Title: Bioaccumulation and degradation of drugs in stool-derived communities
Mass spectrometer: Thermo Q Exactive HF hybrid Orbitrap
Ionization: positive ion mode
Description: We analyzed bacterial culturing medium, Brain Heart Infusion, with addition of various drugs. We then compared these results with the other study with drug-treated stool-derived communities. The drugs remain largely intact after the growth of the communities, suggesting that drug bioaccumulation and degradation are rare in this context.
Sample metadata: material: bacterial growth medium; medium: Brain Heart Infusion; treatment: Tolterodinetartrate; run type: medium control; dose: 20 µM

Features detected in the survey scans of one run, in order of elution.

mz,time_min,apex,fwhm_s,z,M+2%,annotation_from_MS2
144.982,0.34,2.2e8,1,1,45,
214.090,0.34,1.2e8,1,1,4,
141.959,0.34,1.1e8,1,1,3,
287.889,0.34,3.5e7,2,1,7,
113.964,0.34,3.0e7,2,1,2,
103.956,0.34,1.8e7,1,-,-,
114.092,0.34,1.6e7,1,1,-,
121.966,0.34,1.5e7,1,-,-,
105.954,0.34,7.9e6,1,-,-,
139.963,0.34,6.1e6,2,-,-,
328.916,0.34,2.5e7,3,1,12,
159.969,0.34,2.4e7,2,-,-,
305.900,0.34,1.3e7,2,1,11,
163.133,0.34,9.4e6,13,-,-,
180.990,0.34,7.9e6,7,-,-,
186.981,0.35,6.4e6,6,1,16,
139.988,0.35,6.1e6,6,-,-,
182.985,0.36,1.3e8,7,1,13,
138.995,0.36,1.2e7,7,1,24,
385.246,0.37,1.8e7,2,1,8,C19H37N4S2+
569.406,0.38,5.4e6,2,1,-,
431.209,0.40,8.3e6,2,1,-,
459.241,0.40,7.7e6,2,1,-,
211.087,0.40,5.0e6,2,-,-,C13H11N2O+
390.322,0.40,7.7e6,2,-,-,
432.238,0.41,8.2e7,2,1,-,
415.212,0.41,3.7e7,2,1,-,
137.107,0.41,1.8e7,2,1,-,C8H13N2+
199.113,0.41,1.0e7,2,-,-,
362.290,0.41,8.5e6,2,-,-,
123.092,0.42,1.7e7,2,1,-,
74.097,0.42,4.9e6,9,-,-,
326.248,0.42,2.0e9,2,1,3,tolterodine; C22H31NO [M+H]+
109.076,0.42,8.1e7,2,1,-,C6H9N2+
81.562,0.42,1.5e7,1,-,-,
461.295,0.42,9.3e6,2,1,-,
102.128,0.42,8.2e6,2,1,-,C6H16N+
154.990,0.42,7.0e6,6,-,-,
81.812,0.42,5.4e6,2,-,-,
211.144,0.43,8.5e7,2,1,-,
110.020,0.43,3.5e7,2,-,-,
328.915,0.43,2.4e7,2,1,13,
121.068,0.43,2.3e7,2,1,4,C5H13OS+
81.561,0.43,2.0e7,1,-,-,
287.889,0.43,1.5e7,2,-,-,
352.096,0.43,1.5e7,2,1,-,
345.053,0.43,8.0e6,2,1,-,
84.081,0.43,7.6e6,2,-,-,
60.045,0.43,7.5e6,8,-,-,
111.092,0.43,6.2e6,2,-,-,
305.900,0.43,6.1e6,2,1,12,
167.118,0.43,5.5e6,2,1,-,
180.102,0.43,4.9e6,3,1,-,
265.097,0.43,4.7e6,2,1,-,
245.129,0.44,7.4e7,2,1,1,
197.129,0.44,3.5e7,7,-,-,
105.037,0.44,1.2e7,2,1,-,
229.101,0.44,2.2e7,3,1,-,C10H17N2O2S+
144.048,0.44,7.8e6,5,-,-,
284.139,0.44,5.5e6,2,1,-,
152.071,0.45,7.5e6,7,-,-,C8H10NO2+
156.102,0.45,6.9e6,6,-,-,C8H14NO2+
165.102,0.45,1.1e7,3,1,-,C9H13N2O+
153.102,0.46,1.1e7,6,1,-,C8H13N2O+
338.080,0.46,5.7e6,7,-,-,
142.086,0.47,9.8e6,7,1,-,
96.045,0.47,6.3e6,7,1,-,
132.102,0.48,1.2e7,2,1,-,
196.170,0.49,1.9e7,118,1,1,C12H22NO+
198.185,0.49,8.2e6,14,-,-,
125.071,0.50,5.1e6,9,-,-,C6H9N2O+
197.001,0.50,5.0e6,2,-,-,
241.155,0.51,1.2e7,3,1,-,C12H21N2O3+
202.144,0.51,7.7e6,2,1,-,C10H20NO3+
93.037,0.52,2.7e7,3,1,4,
139.087,0.53,3.4e7,5,-,-,C7H11N2O+
195.113,0.53,1.2e7,4,1,-,C10H15N2O2+
100.076,0.53,1.1e7,1,-,-,
98.512,0.53,6.9e6,3,-,-,
102.128,0.53,5.3e6,2,-,-,C6H16N+
162.066,0.53,4.9e6,6,1,-,C8H8N3O+
79.022,0.53,2.3e7,1,-,-,
86.060,0.53,1.8e7,2,1,-,
110.020,0.53,1.3e7,6,-,-,
227.139,0.53,7.9e6,3,1,-,C11H19N2O3+
181.097,0.53,4.9e6,4,-,-,C9H13N2O2+
430.201,0.54,1.2e7,2,1,-,C19H32N3O6S+
114.055,0.55,7.4e6,2,1,-,
219.973,0.55,5.6e7,2,1,3,
178.946,0.55,1.8e7,3,-,-,
261.123,0.55,9.5e6,2,1,-,cyclo(tyrosyl-prolyl); C14H16N2O3 [M+H]+
101.079,0.55,5.1e6,4,-,-,
361.048,0.55,5.0e6,2,1,-,
61.011,0.56,6.1e6,1,-,-,
135.500,0.56,5.2e6,3,-,-,
63.998,0.56,1.4e7,1,-,-,
126.494,0.56,5.1e6,1,-,-,
80.021,0.58,5.1e7,4,-,-,
79.022,0.59,5.3e9,3,1,6,
144.988,0.59,2.6e7,5,-,-,
256.960,0.60,7.1e7,6,1,-,
61.011,0.60,2.2e7,7,-,-,
120.048,0.60,1.1e7,9,-,-,
254.965,0.60,4.8e6,6,-,-,
63.998,0.60,2.7e7,3,-,-,
157.035,0.61,8.7e8,6,1,9,C4H13O2S2+
158.035,0.61,1.4e7,6,-,-,
145.986,0.61,4.8e6,3,-,-,
79.022,0.61,5.2e9,2,1,6,
258.955,0.61,5.8e6,7,-,-,
81.015,0.61,5.5e6,2,-,-,
79.022,0.62,5.3e9,1,1,6,
63.998,0.62,2.7e7,4,-,-,
79.022,0.63,5.2e9,1,1,6,
183.113,0.64,6.4e6,7,-,-,C9H15N2O2+
123.055,0.65,9.8e7,3,1,-,Nicotinamide; C6H6N2O [M+H]+
79.022,0.65,4.5e9,2,1,5,
110.060,0.65,2.8e7,6,1,-,C6H8NO+
79.022,0.66,3.6e9,2,1,7,
273.950,0.66,5.4e6,4,-,-,
261.123,0.67,1.8e7,3,1,-,cyclo(tyrosyl-prolyl); C14H16N2O3 [M+H]+
218.139,0.68,5.7e6,4,-,-,C10H20NO4+
167.082,0.68,5.5e6,4,-,-,C8H11N2O2+
126.055,0.69,9.4e6,4,-,-,C6H8NO2+
199.108,0.69,8.3e6,3,-,-,
236.963,0.69,4.8e6,5,-,-,
169.097,0.70,6.6e6,5,1,-,C8H13N2O2+
79.008,0.70,5.4e6,1,-,-,
80.025,0.71,3.9e7,3,-,-,
155.082,0.72,6.5e6,4,1,-,
86.060,0.72,2.8e7,3,1,-,
146.081,0.72,2.1e7,2,1,-,
79.022,0.74,1.1e9,3,-,-,
81.561,0.74,1.3e7,6,-,-,
193.170,0.74,8.3e6,6,1,-,C12H21N2+
79.022,0.76,4.8e8,2,1,-,
179.154,0.77,1.6e7,6,1,-,
314.207,0.77,1.0e7,6,1,-,
182.129,0.77,6.9e6,8,1,-,C9H16N3O+
98.060,0.77,6.1e6,4,-,-,
205.170,0.77,5.0e6,5,1,-,C13H21N2+
110.020,0.78,5.6e6,6,-,-,
326.248,0.79,1.8e9,4,1,3,tolterodine; C22H31NO [M+H]+
81.561,0.79,2.1e7,3,-,-,
81.562,0.79,1.5e7,3,-,-,
81.812,0.79,4.8e6,4,-,-,
182.985,0.80,3.1e7,16,-,-,
140.071,0.80,8.3e6,8,1,-,C7H10NO2+
213.139,0.82,7.2e6,6,1,-,C14H17N2+
165.139,0.82,2.7e7,5,1,-,C10H17N2+
191.154,0.82,1.0e7,4,1,-,C12H19N2+
141.959,0.82,8.8e6,15,1,5,
79.022,0.83,2.2e8,7,1,-,
293.113,0.83,6.6e6,4,-,-,
151.123,0.85,2.5e7,3,-,-,C9H15N2+
199.123,0.85,1.1e7,5,1,2,C13H15N2+
185.092,0.85,7.6e6,5,-,-,
157.097,0.85,7.2e6,4,1,-,C7H13N2O2+
250.116,0.86,7.2e6,5,1,-,
211.108,0.87,1.1e7,6,1,2,C10H15N2O3+
298.097,0.87,8.4e7,6,1,5,5'-methylthioadenosine; C11H15N5O3S [M+H]+
228.134,0.87,5.9e7,6,1,1,C10H18N3O3+
151.123,0.89,3.5e7,4,1,-,C9H15N2+
213.123,0.89,6.2e6,9,1,-,
243.134,0.92,8.4e6,5,1,-,C11H19N2O4+
262.119,0.92,5.6e6,6,1,-,C13H16N3O3+
185.107,0.93,1.1e7,6,1,-,C12H13N2+
284.201,0.93,9.1e6,5,1,-,C19H26NO+
186.076,0.94,6.8e6,6,1,-,C8H12NO4+
61.040,0.94,5.4e6,5,-,-,
220.118,0.96,5.8e7,4,1,1,C9H18NO5+
242.100,0.96,6.5e6,4,1,-,
183.092,0.96,5.0e6,4,-,-,
79.022,0.98,8.8e7,6,1,-,
225.123,0.99,1.2e7,10,1,-,C11H17N2O3+
242.150,0.99,6.9e7,9,1,-,
199.108,0.99,3.5e7,7,1,1,C9H15N2O3+
264.132,0.99,1.2e7,9,1,-,
175.108,1.01,1.2e7,5,1,-,
86.097,1.01,5.9e6,6,-,-,
255.006,1.01,5.1e6,6,1,12,
132.102,1.02,2.0e7,8,1,-,C6H14NO2+
411.260,1.02,2.0e7,10,1,3,C20H35N4O5+
185.092,1.02,1.4e7,6,1,-,
124.087,1.03,7.7e6,20,-,-,C6H10N3+
276.134,1.03,7.2e6,7,1,-,C14H18N3O3+
330.203,1.03,1.2e7,11,1,-,C15H28N3O5+
124.039,1.04,3.6e7,5,1,-,C6H6NO2+
427.255,1.04,8.2e6,8,-,-,C20H35N4O6+
214.119,1.06,1.3e7,6,1,-,C9H16N3O3+
215.139,1.07,4.8e6,9,1,8,
140.082,1.07,8.6e6,6,1,-,C6H10N3O+
227.103,1.08,4.8e7,3,1,1,
246.091,1.08,6.0e6,6,-,-,C9H16N3O3S+
79.022,1.09,7.5e7,11,-,-,
209.092,1.09,9.5e6,8,1,-,C10H13N2O3+
150.078,1.11,6.9e6,7,1,-,
170.081,1.14,2.3e7,7,1,2,pyridoxine; C8H11NO3 [M+H]+
178.134,1.14,1.2e7,5,1,-,C10H16N3+
132.102,1.14,1.0e7,9,-,-,C6H14NO2+
